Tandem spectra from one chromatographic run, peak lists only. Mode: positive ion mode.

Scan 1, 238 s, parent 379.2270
379.2233 | 100; 139.0502 | 23; 121.0381 | 19; 364.2439 | 16; 377.2317 | 13;
377.2006 | 10; 142.0923 | 10; 120.0470 | 8; 214.0684 | 7; 294.1379 | 7;
323.0847 | 7; 340.2447 | 7; 170.0822 | 7; 296.1394 | 7

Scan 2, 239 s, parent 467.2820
467.2755 | 100; 121.0391 | 31; 251.1176 | 9; 449.2696 | 8; 465.2638 | 8;
122.0484 | 7; 280.1676 | 7; 321.1547 | 7; 166.0692 | 6; 444.2747 | 6;
241.0795 | 6; 152.0584 | 6; 456.7484 | 6; 121.0971 | 5

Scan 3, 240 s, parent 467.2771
467.2724 | 100; 121.0401 | 13; 465.2491 | 10; 139.0510 | 9; 434.2245 | 7;
293.1431 | 6; 177.0121 | 6; 399.2136 | 6; 130.0654 | 5; 399.1397 | 5;
110.0721 | 5; 267.1088 | 5; 356.1704 | 5; 449.2734 | 5

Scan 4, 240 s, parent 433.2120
433.2069 | 100; 155.0706 | 17; 389.1788 | 10; 217.1087 | 7; 173.0801 | 5;
111.0453 | 4; 113.0594 | 3; 390.1829 | 3; 413.2184 | 2; 227.1280 | 2;
99.0450 | 2; 401.2074 | 2; 156.0728 | 2; 231.1211 | 2

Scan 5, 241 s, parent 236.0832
163.0759 | 100; 105.0328 | 57; 117.0909 | 37; 185.0093 | 25; 219.1449 | 23;
216.0726 | 20; 219.1685 | 18; 229.0788 | 17; 101.9498 | 16; 163.0273 | 16;
167.1058 | 16; 113.0591 | 16; 172.0558 | 16; 217.0779 | 16

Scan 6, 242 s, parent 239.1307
163.0757 | 100; 105.0339 | 19; 117.0899 | 11; 239.1271 | 11; 164.0787 | 10

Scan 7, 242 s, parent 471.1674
469.2914 | 100; 468.2771 | 89; 428.1223 | 50; 355.2101 | 46; 416.2636 | 46;
291.0802 | 43; 165.1044 | 41; 312.2057 | 41; 402.7140 | 41; 145.1059 | 39;
355.2625 | 39; 138.0521 | 38; 284.1011 | 38; 392.2539 | 38

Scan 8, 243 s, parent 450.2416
433.2066 | 100; 434.2079 | 25; 111.0441 | 8; 155.0683 | 8; 389.1808 | 7;
435.2086 | 5; 156.0691 | 5; 409.0783 | 5; 107.0836 | 4; 326.1427 | 4;
448.3065 | 3; 209.1588 | 3

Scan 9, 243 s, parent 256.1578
163.0747 | 100; 105.0341 | 20; 117.0911 | 18; 239.1276 | 10; 164.0779 | 8;
219.2093 | 7; 177.1655 | 7; 167.1366 | 5; 199.1729 | 5; 163.1535 | 4;
223.1332 | 4; 247.1333 | 4; 240.1303 | 4; 91.0542 | 4

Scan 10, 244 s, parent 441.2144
441.2090 | 100; 438.2965 | 14; 427.2655 | 14; 439.2878 | 11; 143.1036 | 9;
123.0498 | 9; 107.0898 | 8; 139.0538 | 8; 110.0709 | 8; 211.1924 | 8;
279.1169 | 8; 400.1132 | 8; 416.2436 | 8; 425.1714 | 8

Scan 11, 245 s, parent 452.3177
452.3119 | 100; 110.0712 | 27; 433.2068 | 12; 434.2016 | 9; 309.1662 | 7;
235.0911 | 6; 311.1951 | 5; 406.2971 | 5; 236.0984 | 5; 319.0760 | 5;
363.2478 | 4; 141.0963 | 4; 103.0771 | 4; 140.0567 | 4

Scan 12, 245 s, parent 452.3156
452.3121 | 100; 433.2050 | 28; 110.0720 | 14; 291.1496 | 9; 121.0427 | 9;
309.1695 | 8; 449.2624 | 8; 302.2328 | 7; 295.1529 | 7; 139.0478 | 6;
156.0743 | 6; 442.1940 | 6; 111.0803 | 6; 237.0921 | 6

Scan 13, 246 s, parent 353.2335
353.2300 | 100; 351.2162 | 14; 224.9753 | 10; 175.1073 | 9; 288.2043 | 9;
156.0732 | 8; 249.1125 | 8; 155.0639 | 8; 222.0801 | 8; 292.1361 | 8;
347.1886 | 8; 115.0506 | 8; 299.1714 | 8; 300.0902 | 8

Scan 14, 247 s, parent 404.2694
387.2370 | 100; 369.2287 | 30; 245.1384 | 27; 227.1310 | 27; 388.2383 | 19;
171.0993 | 15; 217.1437 | 15; 218.1504 | 12; 118.0521 | 11; 153.0898 | 11;
246.1397 | 11; 189.1033 | 9; 172.1119 | 8; 402.2422 | 8

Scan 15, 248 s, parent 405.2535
387.2363 | 100; 369.2291 | 38; 245.1386 | 26; 217.1432 | 20; 227.1280 | 18;
388.2411 | 16; 403.2422 | 11; 370.2329 | 10; 189.1133 | 9; 313.2009 | 8;
389.2363 | 8; 385.2571 | 7; 246.1402 | 5; 115.1232 | 4

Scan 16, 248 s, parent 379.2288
379.2231 | 100; 361.2122 | 46; 121.0411 | 24; 362.2139 | 16; 377.2209 | 14;
101.0597 | 9; 111.1163 | 9; 170.0770 | 9; 356.7859 | 9; 108.0611 | 8;
237.1137 | 8; 287.1758 | 8; 333.1527 | 8; 107.0836 | 8

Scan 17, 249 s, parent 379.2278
361.2122 | 100; 377.2247 | 32; 121.0402 | 29; 135.0807 | 26; 151.1355 | 26;
369.1945 | 26; 145.0677 | 24; 334.2422 | 23; 99.0460 | 22; 123.0807 | 21;
214.1236 | 21; 259.0759 | 21; 341.1363 | 21; 352.6931 | 21

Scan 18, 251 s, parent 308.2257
308.2219 | 100; 150.0895 | 15; 179.1186 | 15; 262.2200 | 13; 148.0746 | 12;
122.0770 | 11; 306.2070 | 11; 95.0740 | 10; 162.1039 | 10; 241.1227 | 10;
106.0636 | 9; 119.0869 | 9; 122.0572 | 9; 135.1246 | 9

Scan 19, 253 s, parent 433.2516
245.1382 | 100; 415.2308 | 59; 227.1271 | 40; 397.2183 | 22; 171.1005 | 17;
433.2527 | 16; 246.1405 | 15; 416.2396 | 12; 118.0491 | 10; 125.0952 | 10;
175.0759 | 8; 247.1272 | 8; 431.3030 | 8; 109.0242 | 7

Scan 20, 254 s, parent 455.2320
455.2255 | 100; 452.3140 | 13; 453.3229 | 8; 211.0935 | 7; 453.2468 | 5;
245.1372 | 5; 156.0733 | 5; 437.2415 | 5; 127.1143 | 5; 139.0573 | 5;
167.1058 | 4; 257.1245 | 4; 100.0418 | 4; 267.1120 | 4

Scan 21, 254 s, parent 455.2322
455.2258 | 100; 452.3083 | 14; 453.3187 | 12; 188.1460 | 8; 399.1913 | 8;
136.0808 | 8; 228.1295 | 7; 233.0960 | 7; 433.8476 | 7; 159.1157 | 7;
233.0474 | 7; 358.2145 | 7; 160.1104 | 6; 188.0969 | 6

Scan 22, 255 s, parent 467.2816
121.0388 | 100; 450.2655 | 59; 465.2603 | 51; 449.2670 | 43; 139.0486 | 36;
93.0437 | 32; 465.2039 | 22; 107.0878 | 20; 388.9538 | 19; 441.2333 | 19;
315.1603 | 18; 257.1372 | 18; 116.0702 | 17; 169.9578 | 17

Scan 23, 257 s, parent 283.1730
107.0494 | 100; 189.1259 | 19; 108.0530 | 10; 133.0649 | 9; 147.0800 | 8;
240.2312 | 7; 148.0898 | 5; 105.0719 | 4; 223.1779 | 4; 173.0980 | 3;
190.1327 | 3

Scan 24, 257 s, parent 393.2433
139.0490 | 100; 391.2470 | 95; 354.0910 | 50; 391.2033 | 47; 179.1132 | 41;
180.0983 | 41; 237.1811 | 41; 93.0456 | 39; 175.0101 | 39; 345.2246 | 39;
391.7072 | 39; 252.0900 | 38; 109.1020 | 36; 149.0214 | 36

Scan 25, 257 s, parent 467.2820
121.0414 | 100; 465.2537 | 84; 139.0490 | 56; 227.0486 | 54; 389.1694 | 54;
137.0636 | 44; 99.0440 | 40; 131.0855 | 39; 97.0636 | 34; 171.0585 | 34;
185.1311 | 34; 201.0686 | 34; 132.0615 | 33; 284.1551 | 33

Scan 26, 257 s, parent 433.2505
415.2321 | 100; 227.1274 | 82; 245.1373 | 52; 397.2208 | 26; 416.2350 | 18;
228.1313 | 11; 171.1018 | 11; 398.2271 | 8; 246.1414 | 7; 105.0681 | 6;
97.1020 | 5; 125.0938 | 5; 111.0828 | 5; 361.2386 | 4

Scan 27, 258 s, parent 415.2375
415.2331 | 100; 227.1309 | 35; 171.1024 | 29; 125.0953 | 13; 189.1133 | 13;
228.1294 | 13; 413.2153 | 12; 397.2319 | 10; 225.1783 | 9; 391.2706 | 9;
97.0969 | 8; 121.1058 | 8; 328.1423 | 8; 399.2231 | 8

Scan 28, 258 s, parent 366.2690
364.2162 | 100; 366.2666 | 78; 348.2471 | 63; 179.0574 | 56; 234.1596 | 56;
349.2621 | 54; 238.0944 | 52; 121.0402 | 46; 206.0952 | 46; 264.1051 | 46;
148.1200 | 43; 149.0166 | 43; 209.1587 | 43; 212.1210 | 43

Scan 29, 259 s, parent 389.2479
244.1545 | 100; 139.0509 | 92; 278.1280 | 84; 387.2903 | 74; 135.1153 | 71;
290.2093 | 71; 364.2126 | 66; 387.2167 | 66; 258.2063 | 61; 323.2803 | 61;
353.1951 | 61; 363.2164 | 61; 246.1280 | 58; 251.0399 | 58

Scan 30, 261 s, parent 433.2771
416.2525 | 100; 415.2570 | 92; 111.0807 | 85; 227.1284 | 81; 431.2458 | 71;
139.0455 | 63; 181.0849 | 56; 424.2646 | 52; 315.1885 | 50; 102.0924 | 48;
94.0455 | 46; 121.0379 | 46; 177.1232 | 46; 328.1962 | 46

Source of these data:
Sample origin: Homo sapiens
MS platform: maXis
Sample: material: skin swab
Dataset: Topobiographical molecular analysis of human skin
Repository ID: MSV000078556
